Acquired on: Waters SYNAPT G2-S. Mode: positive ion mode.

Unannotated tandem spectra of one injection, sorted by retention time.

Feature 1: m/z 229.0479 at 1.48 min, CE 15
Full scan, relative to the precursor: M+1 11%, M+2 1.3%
mz = [162.154, 164.077, 165.154, 176.056, 181.892, 196.780, 210.823, 210.968]
intensity = [85, 60, 31, 100, 29, 62, 85, 48]

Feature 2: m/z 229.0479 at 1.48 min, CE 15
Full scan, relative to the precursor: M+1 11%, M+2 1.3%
mz = [50.924, 188.061, 210.877, 212.790]
intensity = [50, 60, 100, 62]

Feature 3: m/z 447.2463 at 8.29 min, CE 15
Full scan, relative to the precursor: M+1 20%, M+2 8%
mz = [67.047, 84.045, 109.085, 132.009, 138.097, 146.097, 147.009, 159.102, 165.090, 201.769, 211.089, 222.146, 223.147, 235.055, 252.073, 253.195, 269.155, 325.373, 338.815, 363.433, 370.148, 387.191, 388.171, 388.181, 389.172, 389.188, 397.379, 447.247]
intensity = [4, 5, 4, 4, 4, 4, 4, 5, 6, 5, 4, 42, 5, 5, 4, 7, 6, 8, 6, 9, 4, 9, 100, 20, 4, 9, 6, 17]

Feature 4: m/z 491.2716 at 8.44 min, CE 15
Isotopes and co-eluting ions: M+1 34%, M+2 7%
mz = [79.052, 113.942, 137.054, 164.920, 180.100, 191.102, 200.042, 227.127, 235.967, 252.250, 266.724, 276.162, 294.169, 295.169, 301.230, 310.215, 317.826, 386.197, 414.184, 430.759, 432.181, 432.201, 433.197, 433.207, 433.223, 434.208, 456.823, 491.267]
intensity = [6, 6, 7, 11, 6, 8, 9, 8, 6, 8, 7, 11, 48, 11, 9, 6, 14, 11, 14, 7, 14, 100, 10, 42, 11, 11, 6, 51]

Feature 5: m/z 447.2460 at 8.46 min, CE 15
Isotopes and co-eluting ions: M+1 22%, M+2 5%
mz = [95.084, 134.097, 136.078, 144.000, 148.107, 165.092, 194.116, 222.144, 222.148, 222.969, 223.227, 233.771, 249.161, 250.141, 250.155, 251.144, 268.154, 268.191, 357.671, 385.718, 388.171, 388.193, 389.174, 389.181, 389.196, 408.742, 417.206, 447.248]
intensity = [7, 14, 9, 12, 6, 9, 14, 36, 21, 9, 7, 6, 7, 5, 10, 7, 6, 10, 5, 12, 100, 12, 22, 12, 10, 10, 7, 66]

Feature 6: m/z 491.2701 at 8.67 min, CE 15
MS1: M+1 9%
mz = [89.989, 117.965, 122.104, 125.113, 163.110, 187.993, 191.049, 191.105, 201.090, 219.101, 266.167, 276.155, 294.169, 294.221, 296.013, 308.255, 312.173, 348.176, 352.179, 432.197, 433.196, 440.723, 444.950, 455.338, 459.657, 464.180, 470.213, 491.269]
intensity = [6, 5, 7, 6, 20, 7, 6, 7, 5, 5, 7, 11, 35, 7, 8, 7, 6, 6, 9, 100, 27, 7, 7, 12, 7, 7, 7, 28]

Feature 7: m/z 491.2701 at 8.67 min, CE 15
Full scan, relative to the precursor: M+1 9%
mz = [105.069, 139.096, 145.100, 162.099, 167.088, 246.882, 266.174, 268.233, 268.777, 276.156, 294.154, 294.162, 319.217, 363.040, 388.203, 415.106, 415.192, 430.334, 432.200, 433.202, 434.192, 452.843, 491.273]
intensity = [5, 3, 4, 4, 3, 3, 7, 4, 5, 9, 4, 11, 4, 3, 4, 4, 5, 5, 100, 14, 7, 3, 38]

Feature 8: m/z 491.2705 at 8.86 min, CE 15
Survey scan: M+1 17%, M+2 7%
mz = [91.053, 109.102, 110.060, 147.005, 153.116, 154.120, 163.109, 175.108, 179.126, 181.123, 191.104, 192.136, 199.990, 205.187, 211.186, 219.098, 230.156, 248.166, 294.162, 294.167, 385.693, 386.198, 387.196, 414.188, 427.471, 432.195, 433.202, 491.272]
intensity = [6, 5, 5, 7, 5, 11, 7, 6, 11, 8, 11, 6, 6, 7, 6, 6, 6, 5, 11, 15, 6, 5, 8, 14, 5, 100, 23, 41]

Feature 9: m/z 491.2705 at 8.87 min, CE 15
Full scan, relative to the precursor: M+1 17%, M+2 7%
mz = [121.098, 129.069, 145.103, 156.959, 159.114, 160.076, 191.105, 204.216, 208.132, 216.097, 219.101, 254.279, 266.167, 269.179, 276.157, 294.167, 386.177, 386.199, 432.191, 432.201, 433.204, 434.190, 443.417, 450.121, 455.199, 456.120, 477.946, 491.269]
intensity = [9, 9, 14, 9, 13, 18, 13, 18, 10, 11, 10, 15, 15, 15, 18, 51, 11, 19, 43, 62, 100, 27, 11, 9, 12, 11, 9, 90]

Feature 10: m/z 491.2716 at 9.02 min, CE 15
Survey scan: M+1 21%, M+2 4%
mz = [58.956, 86.898, 143.145, 163.110, 184.003, 191.105, 221.060, 245.167, 267.916, 276.155, 279.281, 284.174, 284.273, 284.772, 286.105, 294.158, 294.166, 306.733, 339.063, 367.892, 369.184, 376.761, 377.809, 410.034, 429.515, 432.198, 433.253, 491.268]
intensity = [13, 11, 11, 19, 11, 24, 16, 23, 11, 21, 14, 12, 11, 10, 12, 11, 28, 12, 10, 17, 13, 11, 13, 14, 47, 100, 18, 74]

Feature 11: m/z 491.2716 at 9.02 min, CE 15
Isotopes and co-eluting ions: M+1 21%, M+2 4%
mz = [83.012, 164.927, 172.109, 173.096, 191.106, 218.119, 236.128, 266.172, 294.169, 295.170, 342.277, 343.320, 362.200, 364.809, 386.199, 404.980, 414.195, 427.951, 432.199, 433.200, 434.192, 434.200, 434.710, 447.254, 457.185, 460.876, 481.076, 491.269]
intensity = [9, 7, 6, 8, 13, 10, 5, 6, 14, 7, 6, 7, 5, 5, 13, 8, 14, 6, 100, 17, 5, 15, 6, 7, 6, 5, 17, 44]

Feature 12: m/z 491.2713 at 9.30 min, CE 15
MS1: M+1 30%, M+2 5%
mz = [124.077, 135.115, 173.921, 180.100, 191.107, 191.119, 198.107, 208.125, 232.164, 248.122, 266.172, 276.157, 294.171, 295.172, 368.185, 369.847, 377.393, 414.183, 414.194, 415.196, 432.199, 433.198, 433.210, 433.227, 434.210, 448.668, 466.769, 491.268]
intensity = [4, 4, 5, 9, 6, 4, 5, 6, 6, 6, 11, 4, 19, 17, 5, 10, 4, 13, 7, 7, 100, 15, 21, 4, 5, 8, 4, 8]

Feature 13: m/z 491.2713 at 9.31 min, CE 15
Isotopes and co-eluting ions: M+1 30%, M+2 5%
mz = [78.984, 133.099, 139.099, 152.109, 163.107, 168.061, 190.123, 191.100, 220.103, 237.107, 238.136, 241.799, 241.975, 266.176, 276.156, 276.163, 294.166, 312.177, 318.016, 414.181, 415.195, 432.199, 432.808, 433.202, 434.206, 435.360, 475.078, 491.269]
intensity = [9, 7, 5, 3, 8, 3, 4, 6, 6, 6, 8, 5, 6, 3, 7, 15, 20, 4, 4, 8, 3, 100, 4, 34, 4, 7, 5, 36]

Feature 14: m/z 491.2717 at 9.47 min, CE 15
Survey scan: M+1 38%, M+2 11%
mz = [52.044, 122.104, 162.821, 190.119, 191.110, 224.182, 258.716, 266.169, 276.155, 279.292, 281.769, 284.809, 294.166, 311.727, 366.318, 368.354, 368.926, 371.456, 376.153, 403.315, 414.184, 432.194, 432.207, 433.200, 434.202, 451.238, 485.565, 491.271]
intensity = [8, 15, 11, 8, 8, 14, 8, 11, 11, 8, 8, 10, 36, 11, 13, 11, 11, 11, 9, 10, 24, 100, 41, 38, 11, 9, 8, 49]

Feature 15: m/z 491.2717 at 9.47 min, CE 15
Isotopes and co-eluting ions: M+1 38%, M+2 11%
mz = [105.071, 121.917, 163.108, 166.049, 249.173, 262.864, 263.937, 276.065, 276.157, 294.154, 294.165, 294.172, 315.317, 316.852, 353.956, 362.830, 386.193, 397.186, 414.190, 432.199, 433.199, 434.190, 436.210, 447.189, 454.195, 454.901, 458.163, 491.273]
intensity = [5, 7, 5, 5, 4, 8, 6, 8, 7, 5, 13, 6, 5, 6, 4, 4, 23, 6, 7, 100, 28, 8, 9, 6, 8, 7, 4, 50]

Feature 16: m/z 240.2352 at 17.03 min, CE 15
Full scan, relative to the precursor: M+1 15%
mz = [97.992, 98.977, 109.103, 121.160, 124.851, 126.037, 142.992, 153.092, 183.173, 194.809, 200.100, 202.938, 237.000, 240.236]
intensity = [15, 65, 14, 19, 15, 16, 18, 30, 20, 45, 14, 14, 14, 100]

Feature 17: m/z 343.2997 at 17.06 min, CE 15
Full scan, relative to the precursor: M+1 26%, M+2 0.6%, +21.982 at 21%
mz = [145.037, 189.909, 240.235, 241.236, 301.307, 313.083]
intensity = [5, 7, 100, 14, 4, 3]

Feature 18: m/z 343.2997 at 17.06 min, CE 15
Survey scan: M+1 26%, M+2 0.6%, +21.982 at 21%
mz = [165.170, 171.996, 240.235, 241.238, 270.232, 325.221]
intensity = [4, 4, 100, 7, 3, 5]

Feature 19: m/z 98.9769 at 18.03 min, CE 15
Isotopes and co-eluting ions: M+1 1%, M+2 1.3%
mz = [58.369, 60.880, 61.195, 61.459, 62.463, 62.630, 63.599, 66.429, 69.237, 71.811, 76.047, 79.262, 85.911, 88.274, 88.310, 90.369, 94.078]
intensity = [40, 68, 23, 34, 29, 28, 32, 32, 100, 23, 45, 28, 31, 29, 26, 26, 51]

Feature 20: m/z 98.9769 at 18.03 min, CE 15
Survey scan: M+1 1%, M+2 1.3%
mz = [85.809]
intensity = [100]

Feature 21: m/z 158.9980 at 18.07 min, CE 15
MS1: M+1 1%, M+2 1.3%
mz = [54.027, 56.070, 62.063, 67.909, 72.098, 74.087, 75.085, 81.104, 83.929, 90.072, 98.866, 113.933, 121.869, 121.980, 125.013, 126.027, 126.850, 131.165, 132.900, 133.971, 135.835, 136.975, 139.937, 141.844, 149.010, 152.125, 152.926]
intensity = [44, 96, 42, 32, 76, 35, 98, 31, 65, 39, 39, 35, 29, 40, 39, 33, 46, 44, 56, 35, 61, 42, 30, 54, 100, 26, 91]

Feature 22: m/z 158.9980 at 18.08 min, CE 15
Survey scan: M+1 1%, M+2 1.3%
mz = [69.963, 92.962, 117.115, 123.156, 130.081, 130.864, 143.077]
intensity = [94, 42, 67, 100, 79, 45, 58]

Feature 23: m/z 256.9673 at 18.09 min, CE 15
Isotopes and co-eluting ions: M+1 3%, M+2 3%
mz = [78.101, 78.896, 79.067, 81.052, 82.073, 83.896, 98.977, 100.979, 110.104, 119.049, 126.885, 135.022, 157.156, 158.015, 164.036, 165.117, 166.143, 195.236, 199.967, 205.194, 215.130, 215.155, 216.880, 224.204, 225.904, 236.787, 240.948, 242.983]
intensity = [11, 22, 11, 10, 11, 14, 100, 11, 10, 12, 10, 16, 14, 23, 14, 17, 25, 10, 11, 24, 10, 10, 15, 10, 19, 13, 10, 14]

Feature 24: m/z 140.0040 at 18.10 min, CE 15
mz = [55.156, 64.538, 64.639, 81.308, 99.368, 125.079, 128.659, 129.739]
intensity = [27, 33, 61, 100, 31, 37, 52, 46]

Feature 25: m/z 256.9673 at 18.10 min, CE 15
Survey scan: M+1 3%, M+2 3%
mz = [73.010, 84.099, 98.978, 145.913, 158.013, 190.941, 248.718]
intensity = [22, 16, 100, 22, 44, 12, 28]

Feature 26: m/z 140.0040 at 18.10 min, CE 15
mz = [69.077, 72.703, 114.308]
intensity = [100, 31, 47]

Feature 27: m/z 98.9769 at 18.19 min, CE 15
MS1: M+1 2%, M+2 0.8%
mz = [52.973, 63.946, 63.953, 65.038, 66.991, 69.931, 70.970, 76.036, 83.914, 88.984, 91.906, 91.940, 94.073]
intensity = [100, 62, 27, 27, 27, 38, 50, 46, 55, 64, 82, 59, 46]

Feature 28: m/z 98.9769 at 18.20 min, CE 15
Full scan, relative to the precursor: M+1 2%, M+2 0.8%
mz = [51.966, 64.420, 64.780, 64.802, 70.192, 87.027, 97.047]
intensity = [33, 39, 100, 29, 21, 57, 41]

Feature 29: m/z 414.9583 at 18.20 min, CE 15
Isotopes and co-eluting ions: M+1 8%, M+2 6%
mz = [54.037, 71.887, 98.979, 109.905, 112.924, 119.989, 164.830, 166.992, 172.944, 180.222, 192.801, 194.894, 218.208, 254.989, 256.969, 273.334, 274.979, 295.051, 313.267, 315.317, 318.250, 324.113, 352.348, 359.689, 360.134, 363.212, 363.326, 407.263]
intensity = [15, 17, 13, 11, 19, 29, 18, 13, 23, 13, 12, 12, 15, 14, 100, 13, 15, 14, 12, 12, 11, 11, 15, 16, 14, 12, 12, 19]

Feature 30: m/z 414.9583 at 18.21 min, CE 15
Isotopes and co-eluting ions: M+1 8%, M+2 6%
mz = [109.980, 128.099, 160.114, 211.150, 214.956, 229.847, 234.900, 238.147, 256.966, 259.834, 291.232, 310.898, 316.987, 317.120, 317.246, 334.708, 336.095, 371.002]
intensity = [5, 3, 5, 4, 7, 3, 4, 5, 100, 4, 5, 7, 5, 4, 5, 11, 3, 3]

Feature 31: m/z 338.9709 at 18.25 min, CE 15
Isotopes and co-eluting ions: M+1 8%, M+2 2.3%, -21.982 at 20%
mz = [98.975, 98.978, 154.934, 214.955, 214.962, 256.967, 257.973, 258.962, 258.972, 260.962, 267.103, 275.756, 313.190]
intensity = [4, 5, 6, 4, 8, 100, 4, 4, 4, 7, 5, 3, 4]

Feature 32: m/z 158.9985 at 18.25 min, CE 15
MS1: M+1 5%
mz = [56.071, 58.895, 59.905, 59.933, 62.931, 73.084, 77.929, 82.029, 94.960, 95.859, 133.114, 135.975, 142.131, 156.071, 156.852]
intensity = [27, 27, 95, 30, 98, 62, 81, 100, 25, 25, 43, 27, 45, 64, 50]

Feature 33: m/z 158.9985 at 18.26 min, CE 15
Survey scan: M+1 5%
mz = [91.164]
intensity = [100]

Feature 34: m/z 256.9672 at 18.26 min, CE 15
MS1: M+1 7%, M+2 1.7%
mz = [58.950, 72.924, 73.875, 74.989, 76.033, 77.885, 78.891, 89.949, 98.976, 114.090, 118.914, 121.134, 125.041, 139.989, 142.971, 147.074, 148.807, 157.051, 160.071, 163.795, 179.208, 185.182, 223.283, 229.912, 252.111, 255.128]
intensity = [4, 3, 3, 6, 6, 4, 4, 5, 100, 3, 4, 8, 5, 4, 3, 5, 3, 3, 3, 8, 5, 4, 6, 5, 4, 3]

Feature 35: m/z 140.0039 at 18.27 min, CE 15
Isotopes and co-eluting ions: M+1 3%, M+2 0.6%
mz = [64.586, 136.909]
intensity = [55, 100]

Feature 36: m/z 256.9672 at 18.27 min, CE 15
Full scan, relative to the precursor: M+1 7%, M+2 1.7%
mz = [97.992, 98.977, 140.001, 144.084, 158.016, 191.226, 209.066]
intensity = [9, 100, 6, 4, 6, 3, 4]

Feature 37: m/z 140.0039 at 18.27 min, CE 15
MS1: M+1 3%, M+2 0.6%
mz = [53.491, 65.772]
intensity = [93, 100]

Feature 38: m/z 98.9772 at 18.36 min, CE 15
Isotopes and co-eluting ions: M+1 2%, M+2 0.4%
mz = [51.037, 57.085, 62.973, 67.026, 70.995, 91.095]
intensity = [39, 87, 64, 90, 39, 100]

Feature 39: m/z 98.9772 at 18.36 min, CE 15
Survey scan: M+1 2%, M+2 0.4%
mz = [77.235, 95.402]
intensity = [100, 35]

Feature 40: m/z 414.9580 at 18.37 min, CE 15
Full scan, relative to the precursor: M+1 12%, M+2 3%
mz = [88.114, 90.045, 107.088, 137.127, 138.932, 154.932, 160.025, 214.959, 219.103, 229.912, 248.833, 256.966, 256.977, 257.972, 261.751, 269.763, 300.298, 317.054, 317.193, 344.714, 366.707, 376.061, 387.842, 400.327, 402.742, 404.786, 410.987, 412.187]
intensity = [11, 11, 8, 24, 7, 6, 9, 9, 6, 8, 10, 100, 16, 8, 10, 16, 6, 6, 8, 6, 10, 8, 8, 6, 8, 7, 7, 10]

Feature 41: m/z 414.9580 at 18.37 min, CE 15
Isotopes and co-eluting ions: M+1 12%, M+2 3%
mz = [138.128, 154.023, 154.065, 154.899, 154.936, 172.943, 192.105, 193.137, 197.838, 214.953, 228.907, 256.967, 257.108, 257.967, 257.974, 273.247, 335.172, 340.349, 351.192, 357.217, 362.022, 362.360, 364.329, 368.152, 381.147, 383.305, 383.823, 390.061]
intensity = [7, 7, 4, 4, 7, 16, 7, 5, 8, 7, 5, 100, 5, 5, 6, 12, 10, 13, 7, 12, 4, 4, 9, 8, 8, 5, 8, 5]

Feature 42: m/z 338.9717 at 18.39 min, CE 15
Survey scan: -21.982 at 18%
mz = [50.080, 98.978, 107.133, 121.104, 150.129, 154.934, 171.146, 196.947, 214.956, 247.784, 254.980, 256.863, 256.967, 257.970, 258.959, 258.972, 260.964, 286.793, 286.836, 286.892, 329.166]
intensity = [4, 21, 3, 3, 4, 9, 3, 4, 13, 4, 4, 3, 100, 9, 3, 5, 5, 4, 5, 4, 5]

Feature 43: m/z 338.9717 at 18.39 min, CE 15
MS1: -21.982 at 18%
mz = [98.977, 112.927, 136.137, 137.897, 158.932, 196.948, 198.046, 214.956, 256.967, 257.970, 274.750, 285.291, 300.332, 332.979]
intensity = [12, 4, 4, 3, 5, 6, 3, 16, 100, 16, 3, 3, 3, 4]

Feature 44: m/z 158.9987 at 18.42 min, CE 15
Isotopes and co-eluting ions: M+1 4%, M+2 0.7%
mz = [63.909, 64.897, 73.082, 75.922, 80.961, 82.925, 82.935, 94.992, 108.912, 112.876, 114.911, 123.044, 130.056, 142.822, 142.945, 151.956, 152.966, 154.838]
intensity = [30, 33, 26, 46, 75, 30, 53, 44, 33, 35, 40, 46, 100, 28, 68, 54, 26, 46]

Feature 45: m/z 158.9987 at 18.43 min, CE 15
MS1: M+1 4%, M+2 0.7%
mz = [75.910, 90.082, 104.092, 131.022]
intensity = [58, 73, 85, 100]

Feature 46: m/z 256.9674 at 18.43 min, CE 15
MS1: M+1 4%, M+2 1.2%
mz = [59.069, 62.967, 87.997, 98.977, 104.920, 129.115, 134.069, 138.026, 144.073, 147.045, 148.987, 158.998, 164.968, 165.083, 166.964, 174.938, 185.036, 187.915, 194.818, 224.781, 228.020, 236.032, 238.113, 242.220, 242.913, 244.206, 245.149, 246.033]
intensity = [4, 11, 7, 100, 4, 9, 5, 4, 5, 7, 7, 4, 8, 5, 6, 7, 4, 6, 10, 9, 4, 8, 6, 4, 6, 4, 4, 4]

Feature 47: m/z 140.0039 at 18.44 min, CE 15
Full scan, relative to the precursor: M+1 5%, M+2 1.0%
mz = [58.386, 76.953, 94.840, 98.977, 99.806, 102.246, 126.147]
intensity = [50, 60, 100, 57, 70, 53, 76]

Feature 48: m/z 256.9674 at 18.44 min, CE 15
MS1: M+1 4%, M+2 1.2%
mz = [75.911, 90.056, 98.976, 99.980, 124.885, 151.098, 158.015, 188.822, 216.092, 239.130]
intensity = [7, 6, 100, 21, 5, 9, 13, 8, 9, 6]

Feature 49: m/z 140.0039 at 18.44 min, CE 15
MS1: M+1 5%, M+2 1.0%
mz = [62.361, 87.322]
intensity = [70, 100]

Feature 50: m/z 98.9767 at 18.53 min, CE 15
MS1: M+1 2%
mz = [51.047, 63.916, 77.982, 82.039, 86.046]
intensity = [88, 100, 37, 37, 63]

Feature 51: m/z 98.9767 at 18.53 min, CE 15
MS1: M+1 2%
mz = [51.342, 54.672, 77.505, 83.223, 87.144, 93.389]
intensity = [50, 67, 66, 100, 67, 67]
